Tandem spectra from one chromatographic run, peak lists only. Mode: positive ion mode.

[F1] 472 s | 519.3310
- 443.3610 (548)
- 519.3307 (10000)

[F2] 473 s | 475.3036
- 251.0477 (1671)
- 252.0516 (418)
- 307.1102 (1942)
- 308.1106 (266)
- 363.1743 (1986)
- 364.1769 (429)
- 475.3047 (10000)

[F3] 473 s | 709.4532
- 708.4963 (298)
- 709.3176 (310)
- 709.3632 (471)
- 709.4536 (10000)

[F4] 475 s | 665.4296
- 133.0854 (265)
- 233.1932 (294)
- 325.2102 (232)
- 647.4386 (229)
- 665.4263 (10000)

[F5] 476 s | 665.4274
- 277.2203 (391)
- 665.4275 (10000)

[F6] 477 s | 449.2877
- 80.9493 (403)
- 165.0889 (409)
- 337.1596 (605)
- 449.2889 (10000)

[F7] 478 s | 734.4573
- 89.0604 (275)
- 128.9532 (229)
- 131.0742 (191)
- 133.0856 (625)
- 165.0920 (205)
- 177.1080 (352)
- 213.0954 (310)
- 283.1321 (252)
- 734.4542 (10000)

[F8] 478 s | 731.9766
- 89.0607 (7451)
- 133.0885 (7183)
- 166.0906 (7583)
- 177.0908 (5371)
- 177.1141 (7515)
- 308.0908 (6177)
- 481.2603 (5435)
- 690.4280 (10000)
- 730.4598 (9395)

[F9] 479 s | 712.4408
- 89.0603 (347)
- 133.0866 (366)
- 177.0906 (351)
- 177.1121 (170)
- 178.0917 (158)
- 239.1034 (255)
- 655.3800 (170)
- 709.4678 (214)
- 712.4434 (10000)

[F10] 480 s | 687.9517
- 89.0600 (5098)
- 128.9539 (2698)
- 133.0863 (10000)
- 177.1145 (3459)
- 213.0905 (2262)
- 239.1084 (4170)
- 569.3101 (2998)

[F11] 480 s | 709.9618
- 133.0872 (8389)
- 177.0923 (10000)
- 566.5432 (3792)
- 668.4105 (5928)
- 668.9161 (2135)
- 669.4240 (1960)
- 669.9172 (1699)

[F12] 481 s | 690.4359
- 87.0457 (164)
- 89.0604 (199)
- 133.0900 (444)
- 177.1119 (262)
- 221.1402 (156)
- 552.5466 (616)
- 553.5420 (315)
- 646.8997 (158)
- 690.4354 (10000)

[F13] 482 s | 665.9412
- 89.0610 (2900)
- 133.0870 (7212)
- 177.0917 (10000)
- 177.1150 (2490)
- 221.1397 (1580)
- 522.5251 (2732)
- 523.5375 (2676)
- 624.3994 (1859)

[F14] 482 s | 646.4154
- 89.0620 (244)
- 128.9575 (112)
- 133.0869 (183)
- 177.0973 (177)
- 213.0944 (109)
- 508.5187 (284)
- 610.3715 (113)
- 646.4079 (10000)

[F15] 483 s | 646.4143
- 80.9501 (125)
- 89.0629 (461)
- 133.0883 (324)
- 177.1140 (118)
- 481.2955 (112)
- 644.0346 (143)
- 646.4134 (10000)

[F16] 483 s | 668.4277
- 89.0623 (321)
- 128.9559 (219)
- 133.0879 (490)
- 177.1178 (193)
- 625.4119 (289)
- 665.4467 (234)
- 668.4276 (10000)

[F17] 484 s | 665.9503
- 133.0871 (5317)
- 165.1055 (2299)
- 177.0948 (3391)
- 177.1147 (5776)
- 233.1976 (3765)
- 277.2264 (3420)
- 522.5387 (10000)
- 523.5334 (5376)
- 624.3976 (5376)
- 624.9033 (4568)
- 625.4056 (2299)

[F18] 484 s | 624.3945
- 393.9762 (337)
- 455.9933 (233)
- 476.0001 (296)
- 477.9960 (512)
- 540.0149 (1243)
- 558.0260 (378)
- 622.0383 (10000)
- 624.3940 (696)

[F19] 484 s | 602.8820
- 89.0618 (556)
- 128.9544 (200)
- 133.0862 (185)
- 177.0922 (176)
- 239.1078 (308)
- 599.8769 (223)
- 602.8826 (10000)

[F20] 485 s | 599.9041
- 89.0622 (10000)
- 133.0862 (7832)
- 177.1137 (3867)
- 213.0949 (5093)
- 287.1489 (3679)
- 437.2455 (4434)
- 478.2780 (3584)
- 485.3676 (4763)

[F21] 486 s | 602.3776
- 133.0865 (274)
- 277.2159 (172)
- 602.3749 (10000)

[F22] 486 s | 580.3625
- 133.0851 (261)
- 213.0928 (188)
- 519.2585 (175)
- 577.3652 (484)
- 578.3804 (323)
- 580.3616 (10000)

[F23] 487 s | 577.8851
- 95.0864 (6479)
- 128.9532 (3391)
- 133.0858 (10000)
- 139.1160 (4304)
- 177.1100 (4216)
- 279.2331 (4695)
- 461.3570 (4871)
- 519.2666 (5654)
- 557.4676 (4871)

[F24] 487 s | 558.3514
- 89.0614 (518)
- 133.0876 (373)
- 177.0938 (237)
- 239.1075 (205)
- 243.1198 (386)
- 271.1543 (208)
- 558.3494 (10000)

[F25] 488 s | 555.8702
- 128.9516 (10000)
- 133.0868 (9741)

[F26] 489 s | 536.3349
- 120.9658 (1030)
- 282.2787 (659)
- 497.2826 (549)
- 533.3524 (742)
- 534.3602 (639)
- 536.3324 (10000)

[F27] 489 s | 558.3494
- 277.2238 (499)
- 558.3499 (10000)

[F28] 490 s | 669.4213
- 637.4435 (522)
- 667.4089 (1776)
- 667.9016 (517)
- 669.4215 (10000)

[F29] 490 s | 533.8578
- 89.0596 (7798)
- 120.9651 (9238)
- 233.1889 (10000)

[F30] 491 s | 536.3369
- 465.2453 (873)
- 536.3356 (10000)

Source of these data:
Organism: Homo sapiens
Mass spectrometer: maXis
Preparation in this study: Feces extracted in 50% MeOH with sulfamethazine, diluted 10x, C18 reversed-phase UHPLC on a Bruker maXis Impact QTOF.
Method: C18 RP-UHPLC, Bruker maXis Impact
Treatment: with buffer
Extract: 50% methanol
Material: feces
Clinical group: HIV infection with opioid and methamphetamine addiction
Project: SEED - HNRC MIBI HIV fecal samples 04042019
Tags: CMI, SEED, HIV, fecal, Human
